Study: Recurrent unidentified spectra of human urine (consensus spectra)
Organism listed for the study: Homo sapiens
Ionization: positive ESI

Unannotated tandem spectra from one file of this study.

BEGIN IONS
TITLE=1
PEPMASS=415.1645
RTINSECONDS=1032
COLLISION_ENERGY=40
171.0331 2
209.0488 7
227.0593 58
245.0699 100
263.0805 23
268.0861 3
END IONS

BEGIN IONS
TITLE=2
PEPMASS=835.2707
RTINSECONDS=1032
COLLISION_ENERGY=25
279.0909 6
297.1010 3
303.0908 15
321.1013 6
333.1013 8
363.1122 2
377.0913 100
389.0918 2
419.1018 5
437.1123 15
END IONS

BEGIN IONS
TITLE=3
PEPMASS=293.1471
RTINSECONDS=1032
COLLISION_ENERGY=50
56.9646 53
124.0367 26
151.0476 82
152.0316 24
178.0173 16
196.0280 100
198.0436 67
208.0279 17
219.0440 17
226.0384 18
END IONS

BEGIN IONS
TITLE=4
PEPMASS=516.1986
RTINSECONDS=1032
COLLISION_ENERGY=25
340.1660 100
516.1979 23
END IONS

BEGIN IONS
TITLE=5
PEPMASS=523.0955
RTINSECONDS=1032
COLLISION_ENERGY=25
227.0596 16
245.0699 100
263.0805 44
268.0861 4
443.1381 66
END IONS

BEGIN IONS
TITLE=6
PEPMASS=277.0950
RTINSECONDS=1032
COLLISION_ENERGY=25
259.1329 1
277.0950 100
END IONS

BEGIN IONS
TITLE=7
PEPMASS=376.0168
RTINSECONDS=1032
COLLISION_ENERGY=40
172.0841 28
215.0019 81
216.0098 23
227.0382 41
233.0124 63
234.0203 48
245.0488 58
289.0387 38
307.0493 100
325.0059 35
END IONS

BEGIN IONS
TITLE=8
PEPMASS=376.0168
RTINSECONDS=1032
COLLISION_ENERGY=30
171.0807 16
172.0841 20
215.0019 13
289.0388 30
307.0493 87
325.0058 33
325.0597 19
334.9901 21
353.0008 100
371.0113 89
END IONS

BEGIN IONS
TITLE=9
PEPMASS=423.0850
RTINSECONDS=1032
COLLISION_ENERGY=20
247.0523 100
247.0938 7
423.0849 19
END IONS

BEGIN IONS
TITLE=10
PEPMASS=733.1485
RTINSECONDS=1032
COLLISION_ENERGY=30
279.0907 9
297.1015 3
303.0908 51
321.1013 15
333.1014 4
377.0912 100
END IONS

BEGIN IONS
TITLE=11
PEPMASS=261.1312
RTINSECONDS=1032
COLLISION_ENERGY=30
261.1311 100
END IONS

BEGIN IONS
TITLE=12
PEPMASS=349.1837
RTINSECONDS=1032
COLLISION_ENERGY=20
349.1837 100
END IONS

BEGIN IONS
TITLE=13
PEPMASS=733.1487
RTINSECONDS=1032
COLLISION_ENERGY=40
157.0174 4
235.1009 6
263.0596 10
275.0959 23
279.0909 11
293.1064 5
297.1014 4
303.0908 100
321.1014 29
377.0913 21
END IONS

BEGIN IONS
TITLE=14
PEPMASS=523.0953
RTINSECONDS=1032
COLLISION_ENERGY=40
209.0490 3
227.0592 33
245.0698 100
263.0804 27
268.0861 3
END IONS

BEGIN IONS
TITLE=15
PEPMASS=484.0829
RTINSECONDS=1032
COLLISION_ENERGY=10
374.0644 1
484.0824 100
END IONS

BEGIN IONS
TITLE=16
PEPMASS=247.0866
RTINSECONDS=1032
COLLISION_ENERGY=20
247.0866 100
END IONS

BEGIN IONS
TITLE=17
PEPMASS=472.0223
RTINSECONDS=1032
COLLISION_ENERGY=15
392.0653 100
472.0221 36
END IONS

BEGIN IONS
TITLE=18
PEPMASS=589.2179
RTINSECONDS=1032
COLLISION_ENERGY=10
401.1125 100
413.1851 42
589.2160 32
END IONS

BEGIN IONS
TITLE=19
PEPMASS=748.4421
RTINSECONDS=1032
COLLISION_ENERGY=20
89.0598 3
114.0664 100
133.0860 4
END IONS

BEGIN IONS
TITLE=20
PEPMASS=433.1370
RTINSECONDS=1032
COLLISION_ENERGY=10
391.9896 1
409.9995 1
415.1264 2
415.2534 1
416.2578 1
433.1369 100
END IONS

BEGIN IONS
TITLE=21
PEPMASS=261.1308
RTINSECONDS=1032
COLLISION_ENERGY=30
137.0593 2
175.9077 3
176.9869 5
194.0024 2
194.9974 3
219.8976 2
233.0708 2
237.9082 5
237.9923 2
261.1308 100
END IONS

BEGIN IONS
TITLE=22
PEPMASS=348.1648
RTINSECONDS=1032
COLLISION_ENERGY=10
265.1222 1
283.1327 1
306.9205 4
307.9260 1
307.9662 1
324.9663 1
348.1648 100
END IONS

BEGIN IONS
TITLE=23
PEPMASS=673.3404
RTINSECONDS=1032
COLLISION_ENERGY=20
673.3402 100
END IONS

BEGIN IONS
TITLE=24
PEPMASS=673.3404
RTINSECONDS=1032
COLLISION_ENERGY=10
673.3402 100
END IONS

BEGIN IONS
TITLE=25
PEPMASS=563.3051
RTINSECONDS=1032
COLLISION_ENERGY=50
116.0009 19
123.0519 16
151.0469 62
152.0309 56
169.0575 59
211.0919 23
265.1220 23
267.1549 18
276.1200 25
293.1466 100
END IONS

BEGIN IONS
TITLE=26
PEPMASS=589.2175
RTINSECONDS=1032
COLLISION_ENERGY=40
171.0331 7
225.0799 51
243.0906 100
245.0698 15
261.0424 6
261.1012 19
267.0904 12
285.1013 10
299.0803 7
351.1850 7
END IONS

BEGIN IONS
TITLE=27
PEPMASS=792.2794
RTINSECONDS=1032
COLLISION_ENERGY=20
309.1113 8
327.1223 16
350.1743 12
442.1643 55
443.1676 6
474.2638 5
491.2904 10
535.2795 13
579.2697 100
580.2727 15
END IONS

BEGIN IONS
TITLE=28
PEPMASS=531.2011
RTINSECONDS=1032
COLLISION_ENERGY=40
253.0796 3
254.0831 4
277.0949 100
END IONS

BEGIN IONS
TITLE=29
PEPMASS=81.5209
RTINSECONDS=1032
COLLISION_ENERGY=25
53.0388 3
54.0341 3
56.9651 100
63.9426 14
74.9757 2
79.0181 3
79.0546 3
END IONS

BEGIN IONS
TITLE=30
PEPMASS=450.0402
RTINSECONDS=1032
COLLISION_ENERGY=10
370.0831 4
450.0399 100
END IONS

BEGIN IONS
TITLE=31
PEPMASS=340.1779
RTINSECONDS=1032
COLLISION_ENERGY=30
89.0591 3
111.0414 3
126.0908 2
208.0129 3
237.9919 2
240.0679 2
278.0913 2
297.1388 3
298.2739 3
340.1779 100
END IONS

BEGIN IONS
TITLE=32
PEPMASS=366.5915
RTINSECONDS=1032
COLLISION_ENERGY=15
159.1171 9
160.1205 9
161.1239 3
177.1277 19
279.0909 3
296.0703 100
297.0738 10
303.0909 7
321.1011 3
359.0806 6
END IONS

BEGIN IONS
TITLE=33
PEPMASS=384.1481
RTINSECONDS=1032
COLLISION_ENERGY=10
263.1280 85
384.1477 100
END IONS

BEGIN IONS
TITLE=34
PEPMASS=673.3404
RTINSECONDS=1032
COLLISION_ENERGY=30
277.0950 1
673.3402 100
END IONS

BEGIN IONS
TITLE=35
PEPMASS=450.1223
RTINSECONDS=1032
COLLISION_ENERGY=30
55.0538 7
97.1007 10
136.0753 9
188.0815 8
198.0216 13
203.0336 11
265.1221 39
283.1327 27
296.0697 100
297.0730 11
END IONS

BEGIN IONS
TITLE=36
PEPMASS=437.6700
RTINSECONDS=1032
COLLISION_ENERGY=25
97.1008 21
130.0495 17
147.0760 24
228.0939 46
265.1221 40
283.1327 25
290.1385 15
296.0698 100
318.0518 23
350.1748 21
END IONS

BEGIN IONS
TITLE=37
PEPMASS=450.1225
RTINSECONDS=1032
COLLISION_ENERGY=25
55.0538 4
97.1008 9
136.0754 5
188.0815 3
198.0216 6
265.1222 24
283.1328 18
296.0698 100
297.0731 11
367.9998 5
END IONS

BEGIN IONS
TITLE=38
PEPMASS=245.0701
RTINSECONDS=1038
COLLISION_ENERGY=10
174.9899 100
177.0058 67
181.0968 40
189.0056 43
199.1332 79
209.1179 44
221.9730 57
227.1433 70
227.1835 79
240.9106 54
END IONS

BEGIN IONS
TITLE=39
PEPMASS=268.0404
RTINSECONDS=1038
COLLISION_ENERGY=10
136.0616 4
222.0372 4
226.0187 10
226.8757 8
240.0459 91
244.8856 29
245.0694 14
262.8951 7
263.0814 6
268.0411 100
END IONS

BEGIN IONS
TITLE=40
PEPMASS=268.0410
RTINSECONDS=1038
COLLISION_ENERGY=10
226.0182 11
226.8752 8
226.9844 4
227.0177 4
227.0943 4
240.0456 74
244.8855 32
245.0700 18
263.0787 5
268.0404 100
END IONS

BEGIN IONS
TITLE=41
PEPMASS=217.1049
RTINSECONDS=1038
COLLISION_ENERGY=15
217.1049 100
END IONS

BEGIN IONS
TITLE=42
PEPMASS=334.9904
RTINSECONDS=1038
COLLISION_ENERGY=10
149.0235 18
288.8801 13
291.0431 24
307.0484 26
311.8965 11
311.9307 18
325.0053 12
325.0603 44
330.0662 6
334.9902 100
END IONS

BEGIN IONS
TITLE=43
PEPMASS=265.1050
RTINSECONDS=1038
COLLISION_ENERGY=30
58.0652 6
81.0701 4
84.9598 7
130.0501 9
165.0550 8
178.2287 3
199.9994 6
221.1155 4
223.1118 4
265.1053 100
END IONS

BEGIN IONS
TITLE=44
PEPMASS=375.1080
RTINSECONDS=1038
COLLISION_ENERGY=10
72.0197 4
171.0805 86
178.2238 5
217.0856 5
218.0675 4
313.7405 4
329.0083 4
334.0709 13
352.0801 5
375.1075 100
END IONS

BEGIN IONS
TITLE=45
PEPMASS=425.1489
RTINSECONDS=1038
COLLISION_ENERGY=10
159.1173 2
241.0572 2
249.1120 7
249.1481 4
297.1843 2
365.0546 9
365.0934 4
407.0657 2
407.1354 4
425.1484 100
END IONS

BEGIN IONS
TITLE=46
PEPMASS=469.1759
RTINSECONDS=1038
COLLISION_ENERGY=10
91.0444 3
171.9838 3
195.9354 3
240.1821 3
281.0696 6
293.1015 6
299.0797 6
327.1676 6
344.3743 3
469.1733 100
END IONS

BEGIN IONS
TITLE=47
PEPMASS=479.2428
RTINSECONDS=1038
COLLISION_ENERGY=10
52.9953 3
60.9788 3
185.8802 3
209.7664 3
252.9176 3
303.1680 7
329.2313 3
427.2061 3
436.8711 3
479.2413 100
END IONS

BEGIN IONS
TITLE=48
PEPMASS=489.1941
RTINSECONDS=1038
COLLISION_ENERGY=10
213.1214 1
271.1640 1
280.0852 1
313.1608 3
446.2305 1
448.0438 1
449.0299 1
467.0188 1
471.1706 1
489.1946 100
END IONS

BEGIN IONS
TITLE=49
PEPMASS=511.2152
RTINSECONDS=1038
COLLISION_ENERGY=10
158.0994 1
178.2278 3
511.2150 100
END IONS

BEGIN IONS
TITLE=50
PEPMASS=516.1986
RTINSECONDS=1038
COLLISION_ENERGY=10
57.9259 1
205.2069 1
261.7246 1
308.0132 1
340.0368 2
356.8720 1
382.4608 1
389.0460 1
506.1794 1
516.1987 100
END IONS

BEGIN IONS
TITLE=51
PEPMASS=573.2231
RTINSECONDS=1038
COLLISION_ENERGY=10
79.9169 2
178.2256 5
209.1750 2
295.8371 2
373.1967 2
397.1916 3
421.1022 3
426.1644 2
468.0434 2
573.2233 100
END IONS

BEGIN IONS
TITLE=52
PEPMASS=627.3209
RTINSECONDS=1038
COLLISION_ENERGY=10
105.0803 3
178.2260 8
178.9482 2
236.7614 2
270.0761 2
305.7653 2
350.4350 2
494.3248 3
554.6758 3
627.3208 100
END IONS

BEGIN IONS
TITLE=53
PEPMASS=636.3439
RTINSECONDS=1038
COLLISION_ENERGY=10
103.0388 8
191.0907 3
235.1173 4
279.1433 4
323.1700 4
337.1407 2
411.2225 4
613.2158 3
619.3161 10
636.3427 100
END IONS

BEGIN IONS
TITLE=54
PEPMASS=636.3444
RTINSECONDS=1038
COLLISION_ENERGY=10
103.0391 9
191.0908 3
235.1176 8
279.1437 3
323.1697 5
367.1978 4
619.3158 11
628.2238 2
628.2866 2
636.3436 100
END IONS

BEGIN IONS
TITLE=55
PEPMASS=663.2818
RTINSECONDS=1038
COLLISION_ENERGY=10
145.1740 3
231.9139 3
245.1922 3
255.1855 3
357.4091 3
369.0457 3
377.7592 3
502.7286 3
652.8177 3
663.2810 100
END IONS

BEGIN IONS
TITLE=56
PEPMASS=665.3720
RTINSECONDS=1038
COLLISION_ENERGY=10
103.0393 6
120.0800 5
188.0560 5
269.8614 5
314.9312 5
348.3264 5
356.4207 5
444.6942 5
513.0298 5
605.3388 100
END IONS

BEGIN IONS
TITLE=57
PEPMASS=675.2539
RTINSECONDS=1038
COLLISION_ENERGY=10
130.1478 2
216.9849 2
277.0952 48
359.8883 2
396.4853 2
404.9059 2
421.1478 100
574.4343 2
666.4887 2
END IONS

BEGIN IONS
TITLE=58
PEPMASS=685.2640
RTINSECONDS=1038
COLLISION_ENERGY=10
139.1173 5
178.2281 10
227.8916 5
400.7779 4
435.4818 5
468.5258 4
563.8524 5
566.9948 5
619.8652 5
685.2632 100
END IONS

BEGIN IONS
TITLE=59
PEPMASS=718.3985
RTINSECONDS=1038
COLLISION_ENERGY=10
114.0665 100
233.1490 6
497.1429 5
566.6326 5
576.0133 5
591.1943 5
605.3392 8
651.9935 5
659.8448 5
718.3989 27
END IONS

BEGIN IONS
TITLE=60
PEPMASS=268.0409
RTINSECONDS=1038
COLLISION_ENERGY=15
198.0236 2
226.0190 14
226.8758 3
240.0459 100
244.8856 20
245.0485 4
245.0692 9
250.1439 4
263.0802 4
268.0406 23
END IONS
